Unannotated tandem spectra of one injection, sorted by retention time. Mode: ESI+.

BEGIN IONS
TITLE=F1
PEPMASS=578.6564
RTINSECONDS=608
158.9604 4
254.2819 5
267.2760 7
282.2833 5
282.3309 6
284.3412 4
295.2940 5
300.3238 31
301.3289 4
324.3661 6
326.3764 10
352.3873 4
576.6481 13
578.6579 100
END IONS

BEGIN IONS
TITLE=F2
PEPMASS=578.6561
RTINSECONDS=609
267.2748 3
268.2737 3
268.3008 4
270.3157 6
271.3208 3
284.3253 3
295.3042 3
296.3302 6
300.3264 27
326.3784 4
327.3894 3
576.6072 7
576.6474 16
578.6589 100
END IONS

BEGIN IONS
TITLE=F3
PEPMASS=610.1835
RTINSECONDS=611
167.0539 23
239.0973 69
281.0512 18
285.0095 49
287.0078 23
296.3305 24
299.0638 60
328.3544 20
355.0675 62
356.0719 24
418.9919 19
606.6611 40
607.6601 68
608.6681 100
END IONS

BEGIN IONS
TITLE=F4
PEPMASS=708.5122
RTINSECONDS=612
439.2047 18
440.2142 4
495.2645 82
496.2660 32
497.2699 4
551.3269 100
552.3284 42
553.3354 8
607.3920 71
608.3956 27
609.3988 10
663.4521 49
664.4565 26
665.4674 6
END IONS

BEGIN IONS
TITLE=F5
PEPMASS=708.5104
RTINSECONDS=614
439.2025 16
440.2037 4
495.2646 98
496.2687 26
497.2686 4
551.3281 100
552.3311 35
553.3315 6
607.3901 80
608.3932 29
609.3965 7
663.4531 47
664.4557 24
665.4603 6
END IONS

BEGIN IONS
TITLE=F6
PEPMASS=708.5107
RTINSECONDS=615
439.2031 19
440.2043 5
495.2651 89
496.2668 30
497.2682 5
551.3282 100
552.3301 30
553.3290 6
607.3902 74
608.3956 28
609.4011 9
663.4555 36
664.4562 14
665.4637 5
END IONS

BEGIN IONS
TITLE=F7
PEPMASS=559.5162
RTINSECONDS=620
557.4410 7
559.5136 100
END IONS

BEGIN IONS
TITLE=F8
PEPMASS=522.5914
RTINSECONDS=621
115.9678 4
169.0317 3
212.0218 5
270.3169 7
282.3173 16
300.3163 3
301.3250 5
308.1137 4
310.3453 6
328.3582 23
329.3656 4
338.3626 5
356.3907 7
522.5944 100
END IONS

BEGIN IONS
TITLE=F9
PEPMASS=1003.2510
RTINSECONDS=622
223.0629 15
299.0598 36
300.0596 14
355.0673 65
356.0695 48
357.0687 32
359.0269 27
360.0281 19
371.1028 28
372.0978 20
373.0923 23
429.0900 17
430.0888 18
1003.2479 100
END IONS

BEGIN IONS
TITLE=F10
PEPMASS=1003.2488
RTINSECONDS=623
223.0622 16
299.0623 26
355.0695 52
356.0715 34
357.0696 31
359.0240 21
360.0310 15
361.0255 15
371.0990 19
372.0998 19
373.0978 18
429.0858 18
431.0815 14
1003.2424 100
END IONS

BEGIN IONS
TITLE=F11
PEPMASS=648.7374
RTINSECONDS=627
195.0979 3
263.2363 3
328.2881 3
328.3608 7
338.3723 3
340.3926 4
352.4177 3
396.4131 3
397.0167 3
564.6346 4
592.6880 4
646.6756 3
646.7314 10
648.7346 100
END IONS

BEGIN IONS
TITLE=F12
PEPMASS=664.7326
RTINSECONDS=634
282.3094 11
284.2977 9
300.3246 63
301.3297 15
323.3298 7
338.3806 16
340.3521 7
340.3909 8
341.3577 7
350.3581 7
354.3678 9
661.7728 9
662.7184 100
664.7328 48
END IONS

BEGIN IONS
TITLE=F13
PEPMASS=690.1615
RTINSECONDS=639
167.0574 33
225.0445 40
227.0431 23
240.0952 20
241.0915 19
357.0605 21
359.0252 30
360.0249 24
361.0247 67
362.0284 47
363.0264 21
431.0890 29
432.0849 32
690.1565 100
END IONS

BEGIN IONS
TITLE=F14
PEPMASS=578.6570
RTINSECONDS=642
127.0304 3
180.0464 3
267.2802 5
268.3034 4
270.3163 6
282.2761 4
295.2966 6
296.3271 7
300.3266 43
301.3274 10
326.3803 3
333.0717 3
576.6347 8
578.6569 100
END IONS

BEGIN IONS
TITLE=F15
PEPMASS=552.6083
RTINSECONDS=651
272.2965 13
282.3176 10
296.3290 41
297.3336 12
298.3437 5
300.3213 10
328.3522 5
340.3960 6
356.3887 15
357.4034 8
534.6067 5
535.5884 5
550.6279 100
552.6154 56
END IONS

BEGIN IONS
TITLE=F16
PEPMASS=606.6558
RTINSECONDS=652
267.2677 19
270.3080 10
282.3177 7
295.3033 5
296.3376 5
297.3303 8
323.3250 21
340.3941 6
341.3976 5
352.3980 4
356.3867 6
491.3181 4
604.6765 8
606.6556 100
END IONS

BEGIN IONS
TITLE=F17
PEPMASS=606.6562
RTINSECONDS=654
267.2667 29
282.3174 17
284.3328 9
285.2980 6
294.3085 5
296.3323 9
323.3299 23
328.3507 7
338.3795 8
352.3925 10
370.3652 6
591.6551 6
604.6682 9
606.6574 100
END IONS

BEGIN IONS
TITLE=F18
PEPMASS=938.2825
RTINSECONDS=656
167.0561 17
223.0641 22
237.0787 79
238.0813 20
285.0067 25
299.0623 44
300.0621 22
355.0705 100
356.0706 28
357.0692 17
359.0255 61
371.1038 38
429.0910 38
445.1203 18
END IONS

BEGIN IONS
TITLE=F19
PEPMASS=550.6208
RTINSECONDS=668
242.2751 3
249.1732 4
270.3156 6
272.2952 14
282.3185 4
296.3304 37
297.3358 4
300.3251 8
324.3596 7
340.3995 4
356.3865 11
534.5956 6
548.6078 13
550.6258 100
END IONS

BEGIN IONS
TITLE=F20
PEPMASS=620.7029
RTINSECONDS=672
282.3144 2
289.9443 2
300.3251 9
301.3292 2
340.3929 3
351.9610 2
415.9737 2
455.9729 3
475.9999 3
477.9901 3
540.0132 7
558.0041 2
618.6839 4
620.7026 100
END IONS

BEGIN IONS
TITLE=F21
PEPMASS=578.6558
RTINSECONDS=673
100.0665 4
267.2621 3
268.2990 7
270.3086 5
270.3257 6
284.3311 3
296.3312 9
300.3251 48
301.3307 8
324.3594 6
338.3722 6
563.6234 5
576.6448 13
578.6580 100
END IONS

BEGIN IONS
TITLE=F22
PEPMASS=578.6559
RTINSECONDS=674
268.2712 4
268.3018 8
270.3124 5
282.3148 7
294.3100 4
295.3058 4
300.2965 4
300.3254 37
301.3320 7
326.3661 4
338.3713 5
352.3890 6
576.6352 15
578.6604 100
END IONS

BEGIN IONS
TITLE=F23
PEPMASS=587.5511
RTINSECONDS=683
247.2044 3
272.9925 3
282.3202 4
284.3297 6
340.3853 3
350.3789 3
416.9590 3
584.6367 4
585.4818 6
587.5504 100
END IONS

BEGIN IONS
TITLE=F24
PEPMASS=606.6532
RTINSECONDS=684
267.2665 12
282.2768 8
282.3192 10
284.2949 13
296.3321 9
297.3381 6
300.3251 9
323.3302 16
327.3882 6
328.3609 16
352.3946 12
353.4018 5
590.6741 6
606.6596 100
END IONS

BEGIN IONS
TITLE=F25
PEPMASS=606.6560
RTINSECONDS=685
267.2673 4
282.2737 5
282.3121 7
284.2966 5
286.3033 5
296.3322 12
310.3060 6
323.3330 13
328.3532 7
352.3950 8
354.3740 5
370.3610 5
604.6714 9
606.6535 100
END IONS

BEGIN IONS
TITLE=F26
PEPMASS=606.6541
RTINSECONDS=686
181.0842 5
267.2711 11
284.2864 5
284.3376 7
296.3321 17
298.3067 7
300.3254 10
310.3044 9
323.3354 18
328.3513 7
352.3917 10
454.4990 5
604.6675 5
606.6564 100
END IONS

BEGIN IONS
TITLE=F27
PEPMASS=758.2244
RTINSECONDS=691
167.0563 57
168.0556 13
225.0418 17
239.0974 25
281.0490 11
299.0618 100
300.0659 27
301.0576 13
344.9758 15
355.0687 29
359.0290 53
360.0273 21
415.0324 15
429.0884 19
END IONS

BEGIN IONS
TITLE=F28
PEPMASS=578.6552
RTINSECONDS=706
169.0825 3
196.0648 3
282.3197 6
284.3256 4
298.3503 3
300.3251 35
301.3281 5
324.3609 8
326.3828 5
328.3566 5
340.3887 3
562.6516 4
576.6404 9
578.6586 100
END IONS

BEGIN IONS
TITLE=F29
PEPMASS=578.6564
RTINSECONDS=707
267.2675 5
268.2963 7
270.3203 6
285.3386 5
295.3013 4
296.3297 4
299.3537 4
300.3251 55
301.3331 5
324.3313 5
324.3654 5
340.3903 4
576.6439 18
578.6555 100
END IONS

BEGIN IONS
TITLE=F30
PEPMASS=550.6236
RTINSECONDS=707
268.2957 3
272.2911 4
280.3009 3
282.3066 5
284.3319 5
296.3310 15
297.3346 4
298.3137 6
299.3208 6
300.3228 9
356.3889 5
422.3351 3
548.6112 6
550.6227 100
END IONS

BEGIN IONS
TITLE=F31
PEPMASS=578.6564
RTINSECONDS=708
269.3045 4
270.3199 7
283.3210 4
285.3318 4
296.3343 5
300.3265 41
301.3299 7
324.3660 5
326.3773 6
327.3822 5
338.3754 8
576.6353 11
576.6716 7
578.6575 100
END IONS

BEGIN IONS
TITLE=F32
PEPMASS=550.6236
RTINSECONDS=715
124.0730 2
240.2725 3
272.2941 4
282.3183 4
296.3288 35
297.3361 3
298.3142 8
300.3228 5
301.3271 3
340.3618 3
340.4010 3
534.5812 3
548.6028 5
550.6188 100
END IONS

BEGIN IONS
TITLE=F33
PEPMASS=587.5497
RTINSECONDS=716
282.2982 15
282.3245 21
284.3245 18
296.3278 15
322.3380 13
488.2998 12
499.4007 10
585.0576 11
587.5490 100
END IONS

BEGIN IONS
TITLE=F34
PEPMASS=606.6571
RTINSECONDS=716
267.2712 21
270.3096 7
282.3096 8
284.3321 14
296.3319 11
298.3201 11
323.3256 14
328.3606 19
352.3953 10
353.4013 8
354.3773 8
590.6578 12
604.6703 16
606.6568 100
END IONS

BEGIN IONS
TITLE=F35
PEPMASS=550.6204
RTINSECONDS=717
97.1046 5
272.2948 14
282.3128 4
296.3294 28
297.3431 5
298.3141 4
300.3210 12
310.1407 3
312.3182 3
356.3971 4
505.1209 3
533.3549 3
548.6254 6
550.6236 100
END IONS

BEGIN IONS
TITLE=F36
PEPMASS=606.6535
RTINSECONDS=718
97.1046 6
160.1745 5
265.2513 5
267.2668 22
284.3294 6
296.3307 17
300.3259 6
323.3370 12
324.3235 7
328.3559 9
352.3884 13
590.6629 12
604.6675 12
606.6568 100
END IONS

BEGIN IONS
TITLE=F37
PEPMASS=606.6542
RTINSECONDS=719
267.2587 15
284.3376 7
296.3351 15
297.3360 7
298.3564 6
323.3299 25
324.3307 7
328.3545 13
352.3839 8
356.3812 9
590.6492 6
603.3854 7
604.6830 8
606.6564 100
END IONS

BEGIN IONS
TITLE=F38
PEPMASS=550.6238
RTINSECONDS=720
254.2765 3
272.2940 6
282.3129 8
284.2652 3
284.3466 3
294.3151 3
296.3333 25
298.3112 6
298.3428 4
300.3251 12
340.3856 3
356.3899 5
548.6102 4
550.6265 100
END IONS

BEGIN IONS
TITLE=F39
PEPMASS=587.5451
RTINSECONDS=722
97.1050 19
135.0857 18
209.1201 10
266.1739 10
284.3316 9
335.1713 12
340.3924 12
502.9329 10
518.9969 13
524.9478 10
584.5411 9
587.5463 100
END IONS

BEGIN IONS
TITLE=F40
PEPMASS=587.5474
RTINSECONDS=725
338.3732 15
340.3869 23
341.4068 15
437.2058 28
454.2056 21
501.9899 23
521.2679 19
558.0249 21
584.6586 16
587.5500 100
END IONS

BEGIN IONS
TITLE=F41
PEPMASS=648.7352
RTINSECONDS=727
132.9785 4
158.9660 4
215.1940 3
300.3233 3
310.3140 4
328.3443 3
340.3921 6
368.9602 3
370.3854 3
564.6429 3
590.6577 3
592.6855 3
646.7348 20
648.7324 100
END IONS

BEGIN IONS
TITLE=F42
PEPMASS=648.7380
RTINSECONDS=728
101.0735 6
111.0818 6
158.9655 5
169.0379 5
203.0386 5
217.0503 5
305.9346 6
310.3055 5
310.3459 5
328.3620 6
340.3878 7
566.6979 5
646.7171 21
648.7335 100
END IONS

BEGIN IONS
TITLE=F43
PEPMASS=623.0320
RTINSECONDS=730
331.9546 10
333.9478 8
393.9694 20
413.9794 15
415.9703 15
455.9878 24
457.9832 7
475.9965 28
477.9883 35
540.0048 100
541.0059 11
558.0168 24
620.7076 73
623.0342 100
END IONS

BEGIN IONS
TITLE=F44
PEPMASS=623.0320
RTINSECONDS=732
331.9522 18
351.9581 12
353.9525 9
393.9688 25
413.9758 13
415.9711 12
455.9890 21
475.9935 21
477.9891 35
540.0049 100
541.0049 15
558.0139 26
620.7087 46
623.0325 93
END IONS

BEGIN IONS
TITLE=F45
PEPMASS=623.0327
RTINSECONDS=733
158.9655 11
226.9498 14
290.9277 12
331.9500 19
351.9605 12
393.9702 19
415.9742 21
455.9853 18
475.9910 22
477.9867 38
540.0059 100
558.0141 36
620.7023 45
623.0321 92
END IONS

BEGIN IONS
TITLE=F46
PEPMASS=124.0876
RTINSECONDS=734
107.0621 17
108.0675 5
109.0777 3
120.0840 3
121.0743 3
122.0882 3
124.0870 100
END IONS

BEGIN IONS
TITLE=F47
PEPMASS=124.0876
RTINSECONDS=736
95.0562 5
96.0705 7
106.0660 5
107.0640 16
108.0721 6
122.0975 5
124.0878 100
END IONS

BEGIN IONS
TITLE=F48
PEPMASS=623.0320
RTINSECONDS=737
289.9448 17
331.9508 18
393.9702 25
413.9757 19
415.9722 15
455.9856 21
457.9814 10
475.9918 30
477.9912 39
540.0058 100
541.0081 18
558.0183 46
620.7115 12
623.0302 82
END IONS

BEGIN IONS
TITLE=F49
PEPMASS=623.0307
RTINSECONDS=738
331.9529 12
333.9480 6
351.9567 7
393.9713 25
413.9752 16
415.9710 8
455.9856 15
457.9813 8
475.9951 23
477.9898 47
540.0060 100
541.0113 9
558.0157 34
623.0331 91
END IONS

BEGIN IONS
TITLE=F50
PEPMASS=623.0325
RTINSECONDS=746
289.9444 6
331.9530 14
351.9600 11
393.9695 28
395.9657 6
413.9756 18
415.9726 16
455.9871 21
475.9920 22
477.9886 38
540.0060 100
541.0087 11
558.0149 33
623.0320 91
END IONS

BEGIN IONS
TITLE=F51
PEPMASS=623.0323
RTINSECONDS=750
289.9424 6
331.9526 12
351.9599 7
393.9706 23
413.9755 13
415.9737 13
455.9874 21
457.9827 7
475.9940 19
477.9877 39
540.0053 100
541.0099 12
558.0179 33
623.0321 94
END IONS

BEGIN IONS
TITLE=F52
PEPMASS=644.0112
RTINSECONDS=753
220.9014 5
248.8812 5
250.9339 5
282.8824 17
323.9215 7
350.8628 6
392.2611 6
481.8142 6
518.0119 7
591.6596 7
597.2706 5
602.0215 7
622.0405 8
644.0070 100
END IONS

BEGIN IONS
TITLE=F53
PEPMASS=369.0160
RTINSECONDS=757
124.0904 100
197.1475 58
220.0498 55
222.8455 61
246.9241 50
248.9031 58
250.9408 70
254.9426 52
299.8431 50
309.6937 67
316.3480 50
318.9868 53
327.9916 49
344.1376 59
END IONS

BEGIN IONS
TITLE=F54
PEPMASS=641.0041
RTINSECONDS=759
232.9279 15
250.9381 10
320.0039 16
492.4174 9
531.7359 9
533.0869 11
540.0060 12
601.8826 11
602.0303 100
603.0194 12
622.0070 10
622.0383 24
637.9612 14
641.0073 32
END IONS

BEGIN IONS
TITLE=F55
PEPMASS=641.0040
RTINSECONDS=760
288.9346 12
332.2145 9
427.1653 11
522.6934 10
524.0294 14
525.7344 9
539.9999 13
554.7466 11
566.8979 11
602.0190 100
603.0222 27
619.0994 16
622.0398 39
640.9969 34
END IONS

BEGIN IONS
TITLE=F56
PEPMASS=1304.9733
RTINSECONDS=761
622.0312 29
624.0359 7
683.9414 13
701.9640 100
702.9604 22
703.9609 32
706.0024 8
711.9715 8
713.9600 6
824.6559 6
897.2146 6
1104.8065 7
1117.1218 6
1304.9850 20
END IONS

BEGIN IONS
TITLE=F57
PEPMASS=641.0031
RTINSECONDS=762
174.9807 3
287.9480 4
337.9648 3
480.7023 4
512.8951 4
515.2032 5
530.8046 4
562.0097 5
582.0164 9
602.0250 100
603.0350 11
622.0265 9
639.0132 4
641.0083 11
END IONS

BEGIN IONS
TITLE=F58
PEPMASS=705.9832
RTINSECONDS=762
169.0544 7
176.9860 6
236.9261 6
266.9127 8
515.7415 8
602.0277 30
603.0197 9
622.0239 20
623.0474 6
623.6550 9
624.5814 6
644.0143 100
645.0012 7
705.9825 44
END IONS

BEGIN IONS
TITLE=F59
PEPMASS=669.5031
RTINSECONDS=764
290.9130 4
359.0266 4
396.9283 4
430.2827 5
496.6528 5
498.7340 4
530.8708 4
540.0061 18
602.0209 36
603.0263 9
622.0281 100
623.0292 15
637.6392 4
642.0172 4
END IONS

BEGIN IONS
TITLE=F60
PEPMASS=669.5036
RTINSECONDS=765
254.9364 4
361.0332 4
395.8754 4
434.4918 4
455.9757 4
539.9905 5
602.0276 31
622.0283 100
623.0381 16
624.0268 5
638.9855 6
641.0197 7
641.4948 5
659.9908 4
END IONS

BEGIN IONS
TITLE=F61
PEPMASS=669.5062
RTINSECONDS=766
306.9038 6
380.8830 6
504.2106 6
519.9730 6
539.9962 18
562.0212 6
562.1230 6
602.0200 50
610.7408 6
622.0292 100
622.9861 7
623.0374 15
641.0135 15
650.0146 6
END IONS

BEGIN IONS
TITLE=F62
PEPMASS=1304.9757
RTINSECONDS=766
232.9313 6
622.0300 41
683.9482 27
701.9682 100
702.9788 15
703.9575 52
704.9645 6
711.9567 10
719.8636 6
723.9926 7
795.9965 7
938.2723 6
953.4068 6
1304.9608 14
END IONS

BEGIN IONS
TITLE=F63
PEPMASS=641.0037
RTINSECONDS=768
167.9998 3
276.9666 3
329.9872 4
336.8827 3
340.0075 3
504.7309 3
517.9998 4
538.0125 5
540.0122 7
582.0099 6
602.0209 100
603.0236 15
622.0244 7
637.9678 4
END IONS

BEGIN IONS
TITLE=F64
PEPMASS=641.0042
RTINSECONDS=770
138.9888 2
278.0109 2
309.8535 3
352.0408 3
435.9736 3
518.0254 3
540.0223 4
541.9989 4
582.0218 8
602.0230 100
603.0250 15
604.0258 5
622.0274 7
640.9965 14
END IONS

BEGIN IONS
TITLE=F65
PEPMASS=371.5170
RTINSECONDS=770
122.0002 54
175.0076 53
270.9770 92
290.9748 59
297.9916 100
300.9898 50
313.9465 66
317.9971 53
END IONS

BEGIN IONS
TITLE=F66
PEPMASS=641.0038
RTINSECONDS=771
288.9376 3
299.9798 3
415.9772 3
517.9664 3
518.0029 5
540.0009 7
541.9998 3
582.0043 4
583.0091 4
602.0217 100
603.0220 10
604.8153 3
622.0354 7
640.9979 6
END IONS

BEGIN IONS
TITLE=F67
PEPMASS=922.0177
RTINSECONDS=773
158.9718 8
396.8778 7
507.0108 6
515.8678 6
539.4539 7
582.0233 7
622.0179 33
678.9883 7
705.9744 10
785.2338 6
790.0175 7
890.7181 8
914.6162 7
922.0129 100
END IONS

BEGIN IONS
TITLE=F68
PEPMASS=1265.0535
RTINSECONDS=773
563.1052 5
587.3469 5
622.0332 25
623.0211 7
626.6503 5
643.9307 5
644.0129 100
645.0157 22
661.1923 4
755.2542 4
833.2903 5
953.3634 4
1022.5179 5
1058.5137 5
END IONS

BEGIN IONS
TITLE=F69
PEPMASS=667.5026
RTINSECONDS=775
99.9945 4
168.0055 4
393.9756 5
455.9820 6
473.8591 4
499.9240 5
520.0210 6
540.0056 21
576.8378 4
602.0187 31
622.0265 100
623.0295 10
648.9751 5
649.0391 5
END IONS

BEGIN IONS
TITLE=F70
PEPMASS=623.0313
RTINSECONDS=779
289.9423 7
331.9521 11
351.9593 10
393.9705 22
413.9763 15
415.9713 14
455.9875 19
457.9833 7
475.9928 22
477.9885 40
540.0058 100
541.0071 13
558.0171 32
623.0315 96
END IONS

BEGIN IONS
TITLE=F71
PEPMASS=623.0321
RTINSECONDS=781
289.9439 7
331.9536 12
351.9583 8
393.9697 24
413.9758 14
415.9708 12
455.9867 20
457.9840 6
475.9927 24
477.9890 35
540.0054 100
541.0084 12
558.0170 32
623.0320 97
END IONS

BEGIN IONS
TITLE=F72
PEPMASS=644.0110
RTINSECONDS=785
186.9404 5
248.0921 6
257.0713 5
518.0012 5
543.0065 5
552.7136 5
562.0103 9
582.0195 9
583.0200 6
601.9393 5
602.0208 100
603.0332 19
639.9779 9
644.0107 63
END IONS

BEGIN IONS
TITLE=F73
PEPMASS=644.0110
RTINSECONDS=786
225.9729 5
269.9962 6
309.9173 5
393.9633 6
455.9831 7
518.0150 9
520.0187 5
562.0113 7
582.0256 7
602.0236 100
603.0288 7
622.0345 11
637.9698 20
644.0080 70
END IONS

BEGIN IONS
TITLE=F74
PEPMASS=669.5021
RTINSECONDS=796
153.0240 4
162.0546 4
331.2180 4
359.0298 7
373.9664 4
540.0112 9
558.0195 7
582.0256 4
602.0199 20
622.0264 100
623.0328 23
638.9846 5
641.0022 8
649.4879 4
END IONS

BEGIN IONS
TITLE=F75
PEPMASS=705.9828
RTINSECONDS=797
243.9420 4
461.0430 5
535.4431 6
538.0240 5
539.9982 4
582.0065 6
600.0015 6
602.0205 40
622.0333 9
644.0093 100
645.0175 15
646.0347 13
685.9874 6
705.9827 23
END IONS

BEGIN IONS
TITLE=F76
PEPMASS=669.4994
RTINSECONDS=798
167.0567 5
342.1737 4
361.0053 4
442.7203 4
477.9988 4
540.0041 17
602.0284 16
603.0112 5
622.0276 100
622.5894 4
623.0301 14
628.9814 5
639.4698 5
648.9969 9
END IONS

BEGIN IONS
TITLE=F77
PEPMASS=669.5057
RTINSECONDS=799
268.9834 6
360.0316 7
477.9902 8
505.9182 5
540.0120 11
602.0222 25
603.0251 12
622.0298 100
623.0341 22
624.0460 5
641.0038 11
END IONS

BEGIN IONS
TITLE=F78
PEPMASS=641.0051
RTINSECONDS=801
320.9930 4
327.1645 4
360.1387 5
393.9743 6
477.9913 5
518.0062 6
519.9902 4
540.0143 7
542.0072 4
582.0195 7
602.0231 100
603.0209 6
637.9866 4
641.0011 9
END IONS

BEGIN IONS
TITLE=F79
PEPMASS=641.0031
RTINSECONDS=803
392.9805 5
497.9901 4
517.9942 14
541.0981 4
581.9922 6
582.0261 8
602.0205 100
603.0281 22
604.0334 4
619.9831 4
630.9928 4
641.0010 6
END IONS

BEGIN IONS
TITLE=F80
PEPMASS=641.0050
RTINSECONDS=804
377.0455 4
456.0008 4
517.9989 5
519.9955 4
540.0140 10
549.9741 5
563.0088 4
581.9691 4
583.0258 5
602.0230 100
603.0254 15
604.0317 5
622.0358 4
END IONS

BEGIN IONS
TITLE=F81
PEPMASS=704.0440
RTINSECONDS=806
351.0953 5
493.9746 6
520.0046 7
533.1578 5
562.0174 13
582.0184 14
602.0225 45
603.0521 9
622.0249 10
644.0126 100
645.0057 16
645.9916 5
658.9977 6
685.9579 8
END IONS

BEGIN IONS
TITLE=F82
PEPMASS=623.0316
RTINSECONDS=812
289.9440 8
331.9528 13
351.9586 9
393.9695 21
413.9765 14
415.9720 15
455.9868 20
457.9851 7
475.9925 25
477.9898 42
540.0062 100
541.0099 12
558.0172 33
623.0323 90
END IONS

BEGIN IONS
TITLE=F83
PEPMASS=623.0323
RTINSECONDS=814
289.9427 7
331.9536 12
351.9591 10
393.9696 25
413.9771 14
415.9718 15
455.9873 20
457.9884 6
475.9918 24
477.9884 41
540.0052 100
541.0076 12
558.0170 33
623.0324 93
END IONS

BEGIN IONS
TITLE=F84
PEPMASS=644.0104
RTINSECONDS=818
190.9755 7
311.0061 9
362.0208 7
393.9764 13
498.0099 7
518.0073 12
562.0019 9
582.0222 13
602.0295 81
603.0242 18
619.9847 6
637.9606 7
639.9511 6
644.0154 100
END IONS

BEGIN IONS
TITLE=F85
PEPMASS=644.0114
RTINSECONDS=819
456.0091 6
459.9797 10
479.9987 6
517.9991 14
542.0162 10
582.0280 14
601.9627 10
602.0200 100
603.0189 17
637.9724 9
639.9575 6
640.9931 8
641.4994 9
644.0131 99
END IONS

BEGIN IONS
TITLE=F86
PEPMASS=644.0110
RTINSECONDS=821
133.1016 7
280.9715 8
435.9949 6
455.9856 12
518.0026 8
538.0281 8
539.9988 15
561.9697 9
582.0227 19
601.9513 13
602.0208 100
603.0249 11
619.9548 11
644.0136 87
END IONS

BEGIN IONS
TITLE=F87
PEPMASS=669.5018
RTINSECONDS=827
239.0985 7
250.9299 6
351.9528 8
419.9865 7
478.0066 9
519.9939 6
540.0179 18
582.0306 9
602.0201 23
622.0255 100
623.0098 8
623.0487 9
627.0605 5
END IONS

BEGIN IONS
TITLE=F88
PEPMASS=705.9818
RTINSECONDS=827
126.9965 5
272.9802 9
368.9508 5
442.9393 5
538.0220 6
582.0096 8
602.0253 49
603.0306 11
644.0114 100
645.0305 18
657.9791 7
677.9907 7
685.9724 11
705.9848 71
END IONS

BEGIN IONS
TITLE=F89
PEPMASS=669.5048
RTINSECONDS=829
105.0131 6
468.9070 6
499.9937 6
539.9521 7
540.0135 15
602.0314 24
603.0204 8
621.8973 6
621.9733 11
622.0274 100
623.0243 16
624.0533 7
640.9884 7
648.9845 9
END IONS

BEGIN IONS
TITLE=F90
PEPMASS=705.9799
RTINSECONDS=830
475.1995 5
475.9911 5
517.9993 5
562.0070 5
582.0104 6
583.0283 9
602.0247 47
603.0208 6
622.0438 5
644.0139 100
645.0256 20
677.9822 7
685.9695 11
705.9814 52
END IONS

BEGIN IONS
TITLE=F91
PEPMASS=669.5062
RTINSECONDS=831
299.0538 6
391.9709 7
393.9220 8
464.9570 6
467.1471 6
520.8094 7
540.0041 18
581.9888 9
602.0197 28
622.0287 100
623.0356 25
624.0355 9
639.9765 9
641.0088 6
END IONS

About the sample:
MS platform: maXis
Sample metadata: run type: blank; method: C18 reverse phase, ESI positive, maXis Q-TOF
Project: 3D Trachymyrmex septentrionalis fungus garden colonized with JKS1884 - deconstruction
MassIVE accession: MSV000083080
